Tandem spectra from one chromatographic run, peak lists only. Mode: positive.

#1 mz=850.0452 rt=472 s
850.0514 227
808.9979 208
808.0035 999
563.9775 112
358.1203 100
245.9385 133
224.1109 98
212.9208 92
177.1610 90
146.9870 100

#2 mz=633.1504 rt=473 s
633.1527 999
373.1031 104
372.0999 73
357.0639 68
355.0656 63
302.0619 69
299.0607 91
250.9706 55
225.0451 87
223.0623 64

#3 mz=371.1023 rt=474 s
356.0785 308
355.0712 563
332.3041 359
331.3057 646
286.0133 243
285.0108 999
266.9979 282
250.9705 210
123.0408 347
91.0574 996

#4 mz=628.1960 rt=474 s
372.1045 288
371.1077 666
356.0730 376
355.0705 717
300.0616 366
299.0634 601
285.0078 441
225.0442 999
223.0627 721
207.0325 370

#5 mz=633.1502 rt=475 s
633.1524 999
373.0974 167
357.0677 249
356.0737 124
301.0543 104
285.0080 114
264.2658 203
262.2562 123
225.0423 334
85.0974 102

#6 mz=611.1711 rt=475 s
609.3636 697
372.0973 294
356.0693 323
355.0728 999
299.0576 292
285.0063 423
227.0336 302
225.0436 949
223.0669 552
207.0330 313

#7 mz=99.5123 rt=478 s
98.0080 378
97.0089 999
96.8943 80
92.9471 94
89.0035 240
88.0037 790
83.9972 223
78.9996 209

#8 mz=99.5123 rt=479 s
98.0056 153
97.0101 999
90.0613 60
88.0044 403
84.9450 44
83.9951 77
79.9960 82
78.9981 159
78.9339 38
75.9247 58

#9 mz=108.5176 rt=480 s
106.0151 104
98.0051 280
97.0103 999
91.0065 92
88.9120 101

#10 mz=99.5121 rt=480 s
98.0071 86
97.1233 36
97.0093 999
93.0033 82
90.0009 76
89.0003 134
88.0040 618
87.9792 84
83.9986 38
79.0002 158

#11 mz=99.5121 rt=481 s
98.0025 238
97.0114 999
89.0035 132
88.0022 91

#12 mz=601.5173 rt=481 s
601.5186 999
599.4991 53
599.4396 41
317.2303 43
274.8035 41
192.1945 42
167.0163 43
141.1658 35
125.1327 58
123.1198 41

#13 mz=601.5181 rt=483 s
601.5175 999
599.4956 31
319.2616 17
313.2607 19
307.8734 39
305.2513 19
243.2267 22
180.0571 20
141.0695 19
123.1143 17

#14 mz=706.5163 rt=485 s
367.2746 159
365.1331 387
233.1779 190
184.0769 999
166.1268 377
137.1047 410
117.0901 615
115.0753 309
108.0851 873
99.0827 380

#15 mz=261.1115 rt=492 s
261.1117 999
230.8902 114
230.8600 127
220.8736 220
215.8829 105
159.1058 99
133.0456 108
107.0877 102
102.0551 118
75.0436 136

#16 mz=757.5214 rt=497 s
757.5185 999
677.4539 41
670.6520 36
447.3016 36
309.2811 47
261.1130 52
184.0742 117
157.1024 83
123.0422 57
108.0853 42

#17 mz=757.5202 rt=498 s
757.5198 999
754.5968 42
659.5842 43
465.8266 53
447.3007 45
216.1478 35
201.0586 39
186.1245 44
184.0728 143
121.1047 37

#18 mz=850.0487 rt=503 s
850.0513 68
808.9989 253
808.0009 999
676.9915 79
675.9816 83
451.9509 79
431.9389 62
283.2686 59
227.9264 128
95.0838 67

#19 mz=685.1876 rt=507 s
429.0864 488
372.1065 282
371.1014 390
359.0256 353
355.0707 999
299.0620 522
285.0098 451
266.9992 406
225.0441 784
223.0655 702

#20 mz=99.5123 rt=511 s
98.0062 290
97.1060 40
97.0092 999
89.0015 72
88.0026 490
84.9478 63
78.9988 148

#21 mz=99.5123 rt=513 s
97.1096 72
97.0091 999
93.0043 81
88.0037 383
78.9982 85

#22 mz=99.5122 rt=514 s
98.0083 308
97.0101 691
93.9569 50
89.0027 76
88.0051 999
78.9995 353
76.9323 72

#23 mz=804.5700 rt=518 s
679.4615 627
563.3803 947
505.3365 799
447.2941 999
389.2569 737
215.1478 685
186.1252 968
157.1055 699
117.0912 996
81.0313 658

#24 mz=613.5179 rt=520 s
613.5167 999
611.4965 71
611.3634 76
610.3622 360
514.5574 67
492.8761 61
346.2246 59
268.0928 58
111.0458 58
109.1061 77

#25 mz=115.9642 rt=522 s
115.9639 999
92.9467 191

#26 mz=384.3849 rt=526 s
384.3895 999
366.3743 182
349.3483 165
331.3390 168
327.6924 168
143.9711 269
139.1502 195
128.1094 192
117.9546 178
111.1230 333

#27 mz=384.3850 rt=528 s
382.1854 579
366.3786 999
366.2058 440
283.1676 520
282.2945 560
257.0815 380
181.9746 470
165.1033 440
125.0957 669
81.0681 440

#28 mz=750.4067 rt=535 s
712.3788 286
711.3737 436
710.3877 440
709.3784 999
695.3443 166
693.3547 187
471.1561 93
331.1470 111
219.0946 244
175.1143 88

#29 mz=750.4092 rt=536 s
747.5701 72
712.3774 119
711.3840 281
710.3814 364
709.3795 999
695.3486 85
693.3492 128
219.0922 139
175.1349 102
115.0757 74

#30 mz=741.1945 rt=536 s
562.5198 222
415.0407 360
359.0314 289
355.0703 334
299.0629 999
281.0547 201
262.2543 435
239.0948 351
167.0544 413
149.0455 518

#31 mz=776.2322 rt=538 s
693.9935 416
445.1223 383
429.0941 327
371.1019 806
355.0738 726
299.0664 999
285.0100 639
266.9977 563
223.0652 421
207.0330 302

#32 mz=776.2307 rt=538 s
445.1232 407
429.0963 351
371.1021 863
359.0308 353
355.0712 653
299.0645 999
297.0874 376
281.0515 323
266.9993 444
225.0433 742

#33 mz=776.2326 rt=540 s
372.1064 380
371.1008 999
356.0833 399
355.0694 492
299.0628 972
285.0096 457
281.0522 410
225.0391 376
223.0658 507
207.0318 410

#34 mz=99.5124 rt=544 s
97.0094 999
93.9994 156
89.0043 170
88.0060 829
79.0487 55
79.0000 202

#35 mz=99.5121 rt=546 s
98.0095 191
97.0091 999
89.0013 135
88.1156 69
88.0037 867
87.9887 198
83.9938 132
78.9986 177

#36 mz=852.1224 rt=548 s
807.9986 622
233.1760 559
175.1339 999
166.1309 469
157.1238 391
137.1053 670
117.0912 880
115.0748 523
108.0854 586
99.0807 620

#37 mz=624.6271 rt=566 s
623.0309 168
622.0303 883
621.5433 195
607.6227 156
606.6245 521
605.6047 271
604.6054 247
284.2977 264
265.2751 148
264.2694 999

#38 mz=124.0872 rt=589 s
124.0868 999
95.0852 32

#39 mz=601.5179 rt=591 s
601.5154 999
599.4973 28
311.2917 107
265.2829 29
264.2757 46
223.0608 28
199.0008 38
181.0026 34
160.9975 30
95.0845 45

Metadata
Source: Homo sapiens
MS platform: maXis
This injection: clinical group: rotavirus vaccine responder; cesarean delivery: No; extract: 90% ethanol; material: stool; treatment: antibiotic use: <1 week
Title: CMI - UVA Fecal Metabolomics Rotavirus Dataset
